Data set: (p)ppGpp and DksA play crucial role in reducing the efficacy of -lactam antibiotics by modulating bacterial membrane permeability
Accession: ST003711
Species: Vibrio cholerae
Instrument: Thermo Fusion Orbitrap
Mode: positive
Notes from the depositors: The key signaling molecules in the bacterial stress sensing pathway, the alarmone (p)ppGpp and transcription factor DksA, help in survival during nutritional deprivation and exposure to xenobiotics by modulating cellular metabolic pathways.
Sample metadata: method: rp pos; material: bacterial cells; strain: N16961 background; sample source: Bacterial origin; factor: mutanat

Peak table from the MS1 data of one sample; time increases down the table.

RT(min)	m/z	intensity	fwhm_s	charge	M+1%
7.32	267.196	4.7e3	18	-	-
7.35	413.276	7.0e3	12	-	-
7.35	255.196	6.0e3	25	-	-
7.38	129.091	2.4e4	302	-	-
7.38	215.143	1.0e4	16	-	-
7.38	445.267	9.2e3	12	-	-
7.38	271.169	7.6e3	9	-	-
7.38	195.123	6.8e3	67	-	-
7.38	206.067	5.2e3	34	-	-
7.38	159.138	4.9e3	30	-	-
7.38	250.103	4.5e3	12	-	-
7.38	235.190	4.2e3	9	-	-
7.38	428.382	4.1e3	18	-	-
7.41	148.976	3.0e4	23	-	-
7.41	486.292	2.0e4	7	-	-
7.41	213.073	1.9e4	18	-	-
7.41	431.250	1.2e4	12	-	-
7.41	832.393	7.8e3	12	-	-
7.41	306.243	4.8e3	27	-	-
7.41	144.110	4.3e3	20	-	-
7.43	359.229	1.9e4	20	-	-
7.43	270.097	1.4e4	12	-	-
7.43	169.086	1.3e4	12	-	-
7.43	225.112	7.4e3	11	-	-
7.43	143.082	5.7e3	12	-	-
7.43	153.053	4.7e3	21	-	-
7.46	217.107	3.0e4	9	-	-
7.46	565.321	1.9e4	7	-	-
7.46	332.218	1.9e4	7	-	-
7.46	91.039	1.0e4	243	-	-
7.46	247.094	9.0e3	7	-	-
7.46	195.064	8.2e3	16	-	-
7.46	141.066	7.0e3	50	-	-
7.46	279.120	5.9e3	16	-	-
7.46	241.180	5.7e3	18	-	-
7.46	150.016	5.0e3	11	-	-
7.46	252.087	4.6e3	11	-	-
7.49	513.319	3.9e4	9	3	75
7.49	385.492	2.9e4	7	-	-
7.49	279.093	2.3e4	546	-	-
7.49	385.241	1.9e4	9	-	-
7.49	217.047	1.4e4	12	-	-
7.49	182.081	1.2e4	11	-	-
7.49	334.726	8.7e3	11	-	-
7.49	221.117	5.6e3	20	-	-
7.49	307.113	5.2e3	32	-	-
7.49	250.201	4.7e3	12	-	-
7.52	302.207	2.7e4	9	-	-
7.52	195.088	2.5e4	546	-	-
7.52	205.086	1.4e4	30	-	-
7.52	171.102	1.2e4	57	-	-
7.52	201.149	1.2e4	265	-	-
7.52	123.081	1.1e4	137	-	-
7.52	136.076	5.8e3	27	-	-
7.52	277.096	4.3e3	21	-	-
7.55	443.912	2.0e4	7	-	-
7.55	173.117	1.3e4	245	-	-
7.55	191.068	1.0e4	28	-	-
7.55	372.106	8.9e3	34	-	-
7.55	143.997	6.7e3	55	-	-
7.55	157.159	5.0e3	34	-	-
7.58	572.329	3.5e4	7	-	-
7.58	169.086	1.2e4	35	-	-
7.58	259.227	7.9e3	224	-	-
7.58	129.054	6.7e3	37	-	-
7.58	112.076	5.7e3	43	-	-
7.58	273.206	5.7e3	16	-	-
7.58	198.037	5.6e3	34	-	-
7.58	153.007	4.6e3	20	-	-
7.61	425.276	3.8e4	9	-	-
7.61	325.049	1.4e4	11	-	-
7.61	151.075	7.0e3	23	-	-
7.61	131.070	6.8e3	28	-	-
7.64	525.288	4.4e4	7	-	-
7.64	503.306	3.5e4	7	-	-
7.64	153.091	2.7e4	89	-	-
7.64	171.101	1.2e4	12	-	-
7.64	175.073	1.0e4	7	-	-
7.64	427.759	9.8e3	7	-	-
7.64	257.137	9.0e3	21	-	-
7.64	88.084	8.2e3	138	-	-
7.64	181.050	5.6e3	30	-	-
7.64	145.086	5.3e3	12	-	-
7.67	231.170	2.9e4	9	-	-
7.67	148.976	2.5e4	9	-	-
7.67	74.060	1.9e4	493	-	-
7.67	112.120	9.6e3	314	-	-
7.67	301.132	4.7e3	16	-	-
7.70	477.146	3.0e4	291	-	-
7.70	277.265	1.0e4	293	-	-
7.70	142.086	5.2e3	25	-	-
7.70	250.103	4.7e3	12	-	-
7.70	211.206	4.2e3	16	-	-
7.73	151.075	7.8e3	11	-	-
7.73	431.287	7.2e3	16	-	-
7.73	199.097	6.0e3	28	-	-
7.73	216.129	5.5e3	32	-	-
7.76	197.078	4.0e4	9	-	-
7.76	614.814	2.5e4	5	-	-
7.76	203.128	1.4e4	11	-	-
